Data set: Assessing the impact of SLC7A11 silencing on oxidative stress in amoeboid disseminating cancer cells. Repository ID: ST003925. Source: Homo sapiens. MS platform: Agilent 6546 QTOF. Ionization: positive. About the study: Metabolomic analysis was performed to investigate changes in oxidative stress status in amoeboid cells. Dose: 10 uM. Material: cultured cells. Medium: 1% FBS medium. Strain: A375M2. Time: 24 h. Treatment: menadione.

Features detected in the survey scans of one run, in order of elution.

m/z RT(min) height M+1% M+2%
117.056 11.34 2.2e4 - -
374.105 11.34 1.9e4 - -
170.058 11.34 1.7e4 - -
142.063 11.34 1.4e4 - -
353.113 11.34 1.3e4 - -
321.128 11.34 1.2e4 - -
544.050 11.34 1.1e4 - -
199.069 11.34 1.0e4 - -
566.030 11.34 9.0e3 - -
302.096 11.34 7.5e3 - -
517.305 11.34 6.0e3 - -
117.930 11.36 1.0e4 - -
202.922 11.36 7.5e3 - -
304.884 11.36 6.6e3 - -
390.878 11.37 3.5e4 - -
488.245 11.37 1.8e4 - -
412.858 11.37 1.4e4 - -
510.225 11.37 1.4e4 29 -
218.887 11.37 8.8e3 - -
456.823 11.37 7.6e3 - -
242.914 11.37 7.5e3 - -
566.840 11.37 7.5e3 - -
136.930 11.37 6.7e3 - -
683.227 11.37 6.1e3 - -
236.897 11.39 3.5e4 - -
428.824 11.39 1.7e4 - -
298.867 11.39 1.5e4 - -
258.879 11.39 1.1e4 - -
450.806 11.39 9.8e3 - -
434.840 11.39 9.5e3 - -
282.890 11.39 6.9e3 - -
372.867 11.39 6.9e3 - -
252.863 11.39 6.8e3 - -
326.865 11.39 5.6e3 - -
293.133 11.42 6.0e3 - -
574.027 11.44 2.4e4 - -
318.108 11.46 1.1e4 - -
136.041 11.46 1.0e4 - -
1407.253 11.51 5.5e3 - -
313.112 11.52 1.6e4 - -
